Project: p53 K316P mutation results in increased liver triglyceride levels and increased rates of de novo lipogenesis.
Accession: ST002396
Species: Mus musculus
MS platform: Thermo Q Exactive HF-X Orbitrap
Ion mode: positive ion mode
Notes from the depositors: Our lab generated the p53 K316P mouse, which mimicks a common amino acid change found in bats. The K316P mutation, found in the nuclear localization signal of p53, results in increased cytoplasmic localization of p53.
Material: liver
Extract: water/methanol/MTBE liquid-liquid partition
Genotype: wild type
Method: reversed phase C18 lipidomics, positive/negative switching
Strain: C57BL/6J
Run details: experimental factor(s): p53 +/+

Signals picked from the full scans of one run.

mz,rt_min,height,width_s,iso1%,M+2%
623.504,10.68,8.8e6,5,-,-
806.511,10.68,8.0e6,6,-,-
282.279,10.70,2.0e7,6,-,-
1646.213,10.70,7.5e6,6,121,-
281.295,10.70,7.1e6,5,-,-
1509.075,10.70,3.9e6,8,-,-
802.576,10.70,3.7e6,9,-,-
1545.103,10.72,2.3e7,5,50,-
850.574,10.72,7.4e6,5,40,-
1575.113,10.72,5.4e6,9,-,-
665.552,10.74,1.6e7,6,46,-
635.540,10.74,1.4e7,8,42,-
1607.212,10.74,1.2e7,10,69,-
1590.175,10.74,1.1e7,6,-,-
1618.183,10.74,7.1e6,6,92,-
631.563,10.74,5.9e6,6,-,-
813.030,10.74,4.3e6,8,-,-
1660.234,10.74,3.1e6,8,-,-
1586.215,10.76,3.1e7,8,91,-
1610.216,10.76,2.2e7,13,106,-
850.631,10.76,2.1e7,6,55,-
306.279,10.76,1.5e7,6,20,-
1550.119,10.76,1.5e7,18,104,-
1564.162,10.76,1.2e7,5,-,-
1504.130,10.76,7.6e6,17,-,-
1566.171,10.76,5.4e6,5,-,-
1462.087,10.76,5.1e6,10,73,-
364.262,10.76,3.0e6,5,-,-
845.675,10.76,2.6e6,5,-,-
1510.084,10.79,2.3e7,8,91,-
611.541,10.79,1.4e7,6,-,-
1518.153,10.79,1.1e7,6,108,-
1545.176,10.79,1.1e7,9,-,-
782.512,10.79,9.0e6,6,-,-
389.305,10.79,7.5e6,5,-,-
1535.189,10.79,4.6e6,5,-,-
798.597,10.79,3.8e6,9,-,-
771.639,10.81,2.3e7,8,-,-
1534.084,10.81,1.1e7,12,104,-
846.598,10.81,7.7e6,8,43,-
1502.119,10.81,5.5e6,9,83,-
723.495,10.81,5.1e6,6,-,-
835.604,10.83,3.3e7,23,-,-
1526.120,10.83,2.3e7,7,98,-
820.585,10.83,9.8e6,7,-,-
829.679,10.83,7.9e6,6,51,-
840.575,10.83,7.9e6,25,56,-
777.646,10.83,5.4e6,5,-,-
740.523,10.83,2.7e6,27,-,-
624.507,10.83,2.5e6,14,-,-
703.576,10.83,2.2e6,9,-,-
1532.206,10.85,2.2e7,4,89,42
780.587,10.85,1.7e7,13,44,-
1559.218,10.85,1.5e7,5,-,-
768.587,10.85,1.5e7,5,-,-
798.660,10.85,1.3e7,5,-,-
1507.192,10.85,9.9e6,5,53,-
686.573,10.85,8.4e6,12,62,-
639.569,10.85,5.5e6,6,52,-
670.547,10.85,5.3e6,10,-,-
756.551,10.85,4.2e6,18,63,-
765.526,10.85,3.1e6,57,-,-
854.663,10.85,2.8e6,8,-,-
832.625,10.85,2.2e6,6,-,-
848.654,10.87,2.1e7,5,50,-
742.572,10.87,1.7e7,5,38,-
1504.889,10.87,1.7e7,5,75,38
1562.113,10.87,1.3e7,7,102,-
1520.202,10.87,1.2e7,5,88,-
1606.187,10.87,1.0e7,13,87,-
1674.244,10.87,9.7e6,5,67,63
816.551,10.87,9.0e6,5,-,-
1464.897,10.87,9.0e6,5,64,-
818.603,10.87,8.6e6,5,41,-
1588.119,10.87,6.6e6,7,83,-
1630.181,10.87,6.0e6,7,114,-
614.559,10.87,4.2e6,5,-,-
427.285,10.87,3.4e6,8,-,-
1673.231,10.87,3.4e6,5,-,-
1585.109,10.87,2.5e6,8,-,-
1644.199,10.87,2.3e6,7,93,-
1201.865,10.87,2.0e6,14,-,-
1261.810,10.87,1.6e6,9,-,-
884.615,10.89,2.9e7,7,60,-
1564.134,10.89,2.7e7,10,79,50
1601.231,10.89,2.0e7,7,59,-
1638.243,10.89,1.9e7,7,104,54
1662.244,10.89,1.8e7,5,121,65
1632.196,10.89,1.2e7,5,92,-
914.665,10.89,4.5e6,8,-,-
790.564,10.89,4.0e6,10,63,-
540.536,10.89,2.3e6,12,-,-
741.527,10.89,1.4e6,9,-,-
792.553,10.92,3.4e7,9,49,-
599.504,10.92,3.1e7,6,43,-
1570.180,10.92,2.6e7,7,82,-
655.470,10.92,2.3e7,6,36,-
287.237,10.92,1.5e7,6,27,-
669.546,10.92,1.2e7,12,-,-
625.520,10.92,1.1e7,9,41,-
269.226,10.92,1.1e7,6,-,-
771.604,10.92,8.4e6,6,-,-
1473.916,10.92,7.0e6,5,78,-
203.180,10.92,3.7e6,6,-,-
1279.827,10.92,3.2e6,5,94,-
630.617,10.92,2.9e6,9,-,-
835.282,10.92,2.8e6,6,-,-
712.588,10.92,2.7e6,9,-,-
696.650,10.92,2.0e6,5,-,-
877.595,10.92,2.0e6,5,-,-
842.582,10.92,1.6e6,8,-,-
900.802,10.92,1.5e6,10,-,-
1438.879,10.94,2.6e7,6,84,39
1548.131,10.94,1.6e7,6,71,-
799.637,10.94,1.0e7,10,-,-
681.486,10.94,9.5e6,8,36,-
387.290,10.94,7.0e6,8,26,-
584.561,10.94,5.8e6,6,-,-
691.529,10.94,5.8e6,10,51,-
664.457,10.94,4.3e6,22,-,-
748.582,10.94,3.8e6,8,-,-
1263.828,10.94,3.8e6,5,76,-
1235.799,10.94,3.3e6,8,-,-
695.560,10.94,2.2e6,10,-,-
392.293,10.96,2.5e7,7,20,-
804.553,10.96,1.9e7,8,52,-
1530.130,10.96,1.8e7,4,82,45
1496.106,10.96,1.2e7,7,95,47
294.316,10.96,1.0e7,7,-,-
1561.135,10.96,9.8e6,4,-,-
1546.110,10.96,8.6e6,5,83,-
732.553,10.96,7.6e6,9,60,-
484.282,10.96,6.8e6,5,-,-
1253.809,10.96,6.1e6,9,74,-
834.638,10.96,4.9e6,8,-,-
604.603,10.96,4.8e6,9,49,-
1575.117,10.96,4.7e6,6,139,97
330.279,10.96,3.7e6,8,-,-
523.473,10.96,3.4e6,14,-,-
1616.189,10.96,3.2e6,10,79,-
874.671,10.96,2.3e6,7,-,-
343.296,10.96,1.4e6,12,-,-
612.545,10.98,2.9e7,12,-,-
1520.106,10.98,1.8e7,7,84,-
549.488,10.98,1.6e7,7,38,-
311.258,10.98,1.3e7,7,-,-
285.221,10.98,8.4e6,7,-,-
1510.122,10.98,5.8e6,5,99,93
1237.813,10.98,5.3e6,7,81,-
591.535,10.98,5.3e6,9,46,-
584.525,10.98,5.1e6,5,-,-
766.655,10.98,4.4e6,8,53,-
1485.109,10.98,4.1e6,5,-,-
882.658,10.98,4.0e6,5,-,-
1544.101,10.98,3.6e6,5,-,-
731.501,10.98,3.1e6,5,-,-
268.264,10.98,2.1e6,16,-,-
850.631,11.00,2.3e7,7,56,-
809.588,11.00,1.7e7,25,-,-
794.605,11.00,1.6e7,5,-,-
589.480,11.00,9.9e6,7,-,-
780.552,11.00,9.6e6,9,51,-
561.525,11.00,5.3e6,9,-,-
663.495,11.00,2.3e6,12,-,-
439.378,11.00,1.8e6,7,-,-
832.584,11.02,1.5e7,17,45,-
886.631,11.02,1.3e7,5,51,-
848.614,11.02,9.4e6,7,-,-
716.595,11.02,7.6e6,7,38,-
812.543,11.02,7.4e6,8,-,-
724.526,11.02,4.7e6,7,-,-
830.569,11.02,2.2e6,8,-,-
369.429,11.02,1.7e6,17,-,-
537.488,11.02,1.7e6,7,-,-
631.470,11.05,3.2e7,7,43,13
657.485,11.05,1.6e7,7,45,-
781.595,11.05,8.6e6,5,-,-
842.566,11.05,6.9e6,6,-,-
1209.007,11.05,5.9e6,7,-,-
593.514,11.07,2.3e7,6,39,-
613.555,11.07,2.2e7,6,29,-
755.577,11.07,2.2e7,8,18,-
263.237,11.07,1.5e7,6,-,-
282.279,11.07,1.3e7,6,-,-
1582.176,11.07,1.1e7,6,-,-
538.520,11.07,8.8e6,6,26,-
1617.169,11.07,7.5e6,4,64,-
1234.019,11.07,6.1e6,5,71,-
1566.160,11.07,5.7e6,8,-,-
704.554,11.07,5.7e6,9,-,-
1614.244,11.07,3.7e6,13,110,-
563.540,11.07,3.0e6,9,-,-
1584.194,11.09,3.2e7,6,105,56
617.551,11.09,2.9e7,6,38,-
1676.258,11.09,2.3e7,5,101,62
890.664,11.09,2.1e7,8,55,20
1558.178,11.09,2.0e7,6,112,42
742.612,11.09,1.5e7,6,55,-
1548.183,11.09,1.4e7,5,-,-
818.566,11.09,1.2e7,8,45,-
